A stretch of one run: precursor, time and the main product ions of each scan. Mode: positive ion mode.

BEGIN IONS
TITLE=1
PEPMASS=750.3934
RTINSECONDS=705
158.9623 14
189.0124 10
200.9486 10
226.9482 15
304.9571 9
326.9034 9
475.2695 10
545.4603 8
678.4713 10
709.3786 100
710.3793 59
711.3792 72
712.3936 21
713.3748 11
END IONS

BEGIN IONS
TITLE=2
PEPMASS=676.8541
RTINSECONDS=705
200.9495 30
226.9522 25
265.9611 33
270.9669 21
336.9267 67
362.9212 34
401.9336 32
404.9155 100
430.9108 43
469.9867 21
472.9104 30
475.1480 20
543.5052 20
651.8540 24
END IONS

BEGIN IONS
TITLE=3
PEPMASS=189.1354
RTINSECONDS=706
117.0725 11
121.0770 11
134.0952 100
135.1009 17
145.0811 13
148.1179 19
149.1190 33
150.1223 32
159.0958 13
160.1096 15
173.1059 14
174.1114 28
174.1275 18
175.1175 15
END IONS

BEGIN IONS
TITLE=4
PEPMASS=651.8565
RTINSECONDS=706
158.9639 36
200.9476 16
226.9509 100
243.9449 19
294.9367 32
298.9113 16
311.9395 17
313.2097 16
362.9207 22
395.3346 19
417.2921 18
434.9001 16
514.8830 18
593.3747 16
END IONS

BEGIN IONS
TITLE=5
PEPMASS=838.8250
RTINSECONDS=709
158.0973 7
158.9656 9
226.9518 71
227.9469 11
294.9399 18
362.9262 53
363.9365 7
430.9149 100
431.9151 19
479.1693 6
496.9753 6
498.9039 45
566.8930 12
702.8590 7
END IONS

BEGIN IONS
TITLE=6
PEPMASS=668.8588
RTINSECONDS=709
158.9600 30
203.0171 19
226.9523 100
276.9290 18
362.9278 36
363.9288 17
394.8889 16
404.9115 17
430.9114 58
441.2189 21
465.2141 24
498.9044 29
566.8836 29
634.8625 33
END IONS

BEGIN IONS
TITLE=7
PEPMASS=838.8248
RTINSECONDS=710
158.9617 9
173.0826 8
226.9552 38
291.1506 6
294.9417 14
311.1621 6
362.9261 52
430.9147 100
431.9212 13
498.9085 16
508.2253 7
566.8946 20
634.8746 9
702.8843 8
END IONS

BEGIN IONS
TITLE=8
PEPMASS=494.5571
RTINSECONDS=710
107.9659 72
123.9416 100
158.9637 72
174.9504 64
198.0775 80
209.0742 89
226.9507 81
247.1613 98
255.9137 59
295.1578 64
343.1982 67
350.1683 64
451.1628 98
456.3857 61
END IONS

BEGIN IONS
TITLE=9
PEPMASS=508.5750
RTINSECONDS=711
123.0443 66
135.0016 66
158.9655 100
159.9703 57
164.9420 59
174.9372 50
216.9249 46
226.9491 74
239.9712 49
293.1747 61
337.9279 82
371.1609 59
372.1668 42
439.1372 46
END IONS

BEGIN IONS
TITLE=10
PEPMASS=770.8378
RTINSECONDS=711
158.9645 10
226.9522 100
294.9400 23
295.9378 7
325.0578 6
362.9282 59
363.0118 6
363.9256 8
430.9146 31
431.9246 6
432.9180 8
498.9007 10
566.8752 6
768.5264 5
END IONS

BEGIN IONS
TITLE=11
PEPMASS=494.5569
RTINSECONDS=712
135.0060 74
157.1535 60
158.9634 76
159.9703 60
220.8940 56
226.9498 82
243.1074 57
246.0830 100
270.3165 57
293.1200 82
341.9899 68
378.9158 56
403.2513 94
492.3165 85
END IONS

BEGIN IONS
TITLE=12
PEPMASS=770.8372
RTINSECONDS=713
158.9622 20
217.9276 5
226.9517 100
265.9585 6
294.9412 29
333.2054 5
362.9268 56
363.9241 9
392.9102 5
430.9153 72
431.0655 6
431.9184 16
488.8676 5
683.5769 5
END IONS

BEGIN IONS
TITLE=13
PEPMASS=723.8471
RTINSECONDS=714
226.9527 100
227.9680 17
294.9327 15
336.9189 18
353.0591 16
362.9219 25
379.9030 18
498.8940 17
540.9057 16
541.8920 16
544.9447 16
567.8807 15
634.8815 21
685.4307 17
END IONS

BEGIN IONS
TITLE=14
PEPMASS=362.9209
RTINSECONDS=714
90.9761 20
104.9692 17
137.0968 20
148.1103 18
158.9629 100
163.0728 15
226.9429 45
230.0639 18
232.0577 15
240.0670 20
242.0460 13
243.0657 22
249.1538 17
305.2070 14
END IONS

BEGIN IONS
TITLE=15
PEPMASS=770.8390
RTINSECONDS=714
158.9625 8
226.9522 100
227.9523 7
294.9402 22
362.9266 56
363.9276 7
366.9004 5
430.9133 24
431.9215 6
488.8780 5
498.9007 10
566.8903 7
570.8741 5
634.8671 5
END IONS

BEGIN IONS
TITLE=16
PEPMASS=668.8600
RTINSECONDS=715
158.9637 47
216.9236 24
226.9522 100
233.1136 18
283.2602 19
336.9319 17
337.1873 17
362.9276 27
404.9214 27
430.9124 39
498.9084 28
498.9439 18
566.8871 26
667.0829 20
END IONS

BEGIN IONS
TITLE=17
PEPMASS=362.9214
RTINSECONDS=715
90.9768 22
105.0750 19
158.9632 100
159.9684 15
179.1405 19
180.1492 15
186.9897 16
226.9441 31
230.0603 34
231.0636 20
232.0557 25
233.0646 20
343.0923 16
361.1421 17
END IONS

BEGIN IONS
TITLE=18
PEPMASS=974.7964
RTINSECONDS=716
158.9597 57
226.9492 100
294.9371 22
362.9274 41
430.9136 97
498.8987 98
566.8885 80
567.8936 36
631.2305 26
631.9758 22
634.8699 44
702.8514 43
738.3163 25
839.9233 27
END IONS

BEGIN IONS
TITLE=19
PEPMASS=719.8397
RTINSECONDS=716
192.1438 17
226.9518 100
237.1444 27
243.9404 45
294.9358 16
310.9153 17
311.9254 16
336.9218 22
363.9171 16
430.9093 16
466.8451 18
472.9000 20
488.8437 18
618.9604 19
END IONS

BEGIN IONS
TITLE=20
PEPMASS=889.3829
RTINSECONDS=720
158.9648 14
200.9543 8
226.9532 100
228.9549 8
229.1102 8
312.9875 9
430.9126 12
478.8404 9
534.2354 10
566.8729 10
685.4407 13
686.4355 15
687.4271 9
760.8109 9
END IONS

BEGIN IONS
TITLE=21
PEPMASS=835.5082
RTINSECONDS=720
158.9616 15
173.0775 78
173.1136 11
174.0826 9
226.9526 54
294.9425 10
362.9245 59
430.9107 100
446.9036 10
498.8946 14
566.8777 15
608.7579 9
634.8702 10
685.4238 9
END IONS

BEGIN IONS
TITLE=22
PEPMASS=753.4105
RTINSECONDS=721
226.9520 19
408.2832 8
421.8820 7
502.6505 8
670.8438 7
685.4302 100
686.3655 6
686.4367 34
687.4338 9
709.3741 29
710.3726 23
711.3770 15
712.3265 8
712.3719 10
END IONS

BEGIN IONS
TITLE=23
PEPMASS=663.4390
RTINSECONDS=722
158.9687 26
189.0937 26
200.9529 30
226.9522 32
401.9303 18
495.2652 76
496.2797 47
497.2675 24
551.3254 93
552.3334 23
607.3850 100
608.3879 27
661.4807 18
663.4415 28
END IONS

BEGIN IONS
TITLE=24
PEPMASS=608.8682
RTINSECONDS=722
90.9775 13
193.1685 13
200.9522 100
226.9526 37
265.9675 22
268.9287 24
336.9266 66
338.9611 14
404.9116 38
431.9357 13
472.9051 26
498.9095 15
512.9202 14
605.3747 14
END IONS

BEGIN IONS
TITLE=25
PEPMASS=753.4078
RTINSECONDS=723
226.9491 52
265.9618 13
294.9517 16
386.8587 12
416.9809 12
438.1853 13
685.4378 100
686.4408 42
687.4431 12
709.3796 28
710.3893 14
711.3706 24
712.3831 19
722.8488 13
END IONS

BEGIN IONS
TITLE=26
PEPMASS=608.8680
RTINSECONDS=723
109.0996 14
129.9864 14
135.0009 29
158.9657 26
200.9522 100
201.9553 18
226.9517 46
228.9608 14
243.9416 16
252.1729 13
268.9521 15
336.9266 23
367.2101 13
370.1908 18
END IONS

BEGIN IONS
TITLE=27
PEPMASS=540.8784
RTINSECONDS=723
121.0622 9
134.9986 11
158.9728 10
200.9523 100
226.9529 20
265.9642 16
268.9431 11
269.9603 9
270.9736 9
336.9280 27
337.9391 12
339.1350 9
404.9419 11
539.3518 10
END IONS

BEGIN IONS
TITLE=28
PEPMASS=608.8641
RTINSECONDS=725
90.9763 19
200.9539 100
226.9533 36
243.9426 19
253.1130 19
266.9681 29
270.9862 29
294.9530 20
336.9308 86
355.0785 23
362.9254 26
379.9117 22
404.9159 53
466.7965 20
END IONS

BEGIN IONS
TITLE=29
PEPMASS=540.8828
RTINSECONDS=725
129.9892 14
135.0017 46
158.9652 14
200.9546 100
226.9496 28
247.1703 16
269.1069 19
270.9743 16
330.8383 16
336.9404 16
340.1885 21
415.1956 14
429.3494 13
539.3438 14
END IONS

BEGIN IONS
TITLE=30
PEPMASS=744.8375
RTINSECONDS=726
128.9810 19
200.9559 39
226.9527 100
242.9297 42
265.9618 30
336.9263 34
401.9349 55
404.9115 43
406.9532 20
409.1743 19
469.9275 30
472.8989 68
583.8604 26
608.8820 28
END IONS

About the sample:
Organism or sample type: Acropora yongei
MS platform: maXis
Method: C18 UPLC, positive ESI, maXis Q-TOF
Material: coral tissue extract
Extract: 70% methanol
Project: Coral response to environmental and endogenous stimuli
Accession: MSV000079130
